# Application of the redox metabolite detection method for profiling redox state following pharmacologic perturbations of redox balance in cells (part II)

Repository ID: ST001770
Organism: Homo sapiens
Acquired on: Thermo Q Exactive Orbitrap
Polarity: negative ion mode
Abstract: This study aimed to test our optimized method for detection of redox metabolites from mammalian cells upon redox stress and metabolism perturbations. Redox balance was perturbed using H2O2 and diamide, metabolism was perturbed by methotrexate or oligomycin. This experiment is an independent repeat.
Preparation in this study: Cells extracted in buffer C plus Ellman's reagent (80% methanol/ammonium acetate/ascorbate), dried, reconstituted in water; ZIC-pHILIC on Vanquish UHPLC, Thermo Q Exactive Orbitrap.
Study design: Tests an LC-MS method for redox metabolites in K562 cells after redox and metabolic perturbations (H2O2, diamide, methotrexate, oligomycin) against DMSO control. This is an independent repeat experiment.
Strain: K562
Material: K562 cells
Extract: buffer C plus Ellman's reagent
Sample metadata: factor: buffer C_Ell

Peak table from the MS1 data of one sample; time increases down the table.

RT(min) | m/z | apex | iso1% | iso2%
1.71 | 299.259 | 6.0e5 | 22 | -
1.71 | 716.527 | 5.2e5 | 49 | -
1.71 | 840.546 | 5.1e5 | 49 | -
1.71 | 274.124 | 5.1e5 | 26 | -
1.71 | 804.580 | 4.6e5 | - | -
1.71 | 239.060 | 4.6e5 | - | -
1.71 | 353.201 | 4.6e5 | 25 | -
1.71 | 269.249 | 4.3e5 | - | -
1.71 | 397.227 | 4.3e5 | - | -
1.71 | 327.233 | 4.1e5 | - | -
1.71 | 738.495 | 4.0e5 | - | -
1.71 | 388.156 | 3.8e5 | 33 | -
1.71 | 91.177 | 3.6e5 | - | -
1.71 | 336.327 | 3.3e5 | - | -
1.71 | 91.176 | 2.6e5 | - | -
1.71 | 688.496 | 2.6e5 | - | -
1.71 | 311.296 | 2.5e5 | - | -
1.71 | 700.532 | 2.1e5 | - | -
1.71 | 438.991 | 2.0e5 | - | -
1.71 | 328.237 | 2.0e5 | - | -
1.71 | 698.562 | 1.9e5 | - | -
1.71 | 441.253 | 1.7e5 | - | -
1.71 | 614.458 | 1.7e5 | - | -
1.71 | 94.068 | 1.7e5 | - | -
1.71 | 253.254 | 1.5e5 | - | -
1.71 | 305.249 | 1.5e5 | - | -
1.71 | 410.239 | 1.3e5 | - | -
1.71 | 698.517 | 1.2e5 | - | -
1.71 | 293.143 | 1.1e5 | - | -
1.71 | 390.240 | 9.9e4 | - | -
1.71 | 429.374 | 8.1e4 | - | -
1.73 | 297.153 | 6.7e5 | 16 | -
1.73 | 259.111 | 4.9e5 | - | -
1.73 | 699.500 | 3.9e5 | - | -
1.73 | 509.289 | 2.2e5 | - | -
1.74 | 91.022 | 9.9e5 | - | -
1.74 | 742.543 | 9.1e5 | - | -
1.74 | 297.244 | 6.3e5 | - | -
1.74 | 121.030 | 4.8e5 | - | -
1.74 | 423.020 | 4.8e5 | - | -
1.74 | 673.485 | 4.4e5 | 47 | -
1.74 | 279.233 | 3.9e5 | 22 | -
1.74 | 369.981 | 2.7e5 | - | -
1.74 | 88.063 | 2.5e5 | - | -
1.74 | 270.252 | 2.1e5 | - | -
1.74 | 288.016 | 1.9e5 | - | -
1.74 | 88.062 | 1.8e5 | - | -
1.74 | 340.286 | 1.8e5 | - | -
1.74 | 323.081 | 1.8e5 | - | -
1.74 | 303.233 | 1.7e5 | - | -
1.74 | 239.130 | 1.1e5 | - | -
1.76 | 253.217 | 9.3e5 | - | -
1.76 | 426.987 | 2.9e5 | - | -
1.76 | 267.233 | 1.8e5 | - | -
1.76 | 309.985 | 1.3e5 | - | -
1.78 | 241.217 | 1.1e6 | 10 | -
1.78 | 260.992 | 9.5e5 | - | -
1.78 | 291.125 | 8.2e5 | 37 | -
1.78 | 180.013 | 8.1e5 | - | -
1.78 | 224.002 | 7.4e5 | - | -
1.78 | 305.019 | 7.2e5 | - | -
1.78 | 806.596 | 6.7e5 | - | -
1.78 | 761.551 | 6.6e5 | - | -
1.78 | 128.035 | 4.2e5 | - | -
1.78 | 168.966 | 4.2e5 | - | -
1.78 | 482.176 | 3.5e5 | - | -
1.78 | 105.751 | 3.1e5 | - | -
1.78 | 233.155 | 2.8e5 | - | -
1.78 | 289.024 | 2.8e5 | - | -
1.78 | 407.166 | 2.6e5 | - | -
1.78 | 382.998 | 2.6e5 | - | -
1.78 | 251.013 | 2.6e5 | - | -
1.78 | 376.252 | 2.6e5 | - | -
1.78 | 765.517 | 2.5e5 | - | -
1.78 | 225.186 | 2.5e5 | - | -
1.78 | 420.033 | 2.5e5 | - | -
1.78 | 700.504 | 2.4e5 | - | -
1.78 | 257.990 | 1.8e5 | - | -
1.78 | 305.977 | 1.6e5 | - | -
1.80 | 290.991 | 8.1e5 | - | -
1.80 | 276.988 | 5.3e5 | - | -
1.80 | 522.284 | 3.8e5 | - | -
1.80 | 597.306 | 3.7e5 | 18 | -
1.81 | 334.994 | 1.1e6 | 17 | -
1.81 | 440.953 | 1.1e6 | - | -
1.81 | 391.025 | 1.0e6 | 20 | 88
1.81 | 274.000 | 1.0e6 | - | -
1.81 | 293.177 | 9.7e5 | - | -
1.81 | 275.979 | 8.9e5 | - | -
1.81 | 271.228 | 6.5e5 | - | -
1.81 | 379.033 | 6.4e5 | - | -
1.81 | 209.987 | 3.7e5 | - | -
1.81 | 265.029 | 3.3e5 | - | -
1.81 | 277.145 | 3.2e5 | - | -
1.81 | 522.921 | 3.2e5 | 25 | -
1.81 | 337.013 | 3.1e5 | - | -
1.81 | 151.981 | 3.1e5 | - | -
1.81 | 306.999 | 2.9e5 | - | -
1.81 | 485.993 | 2.3e5 | - | -
1.81 | 165.002 | 2.3e5 | - | -
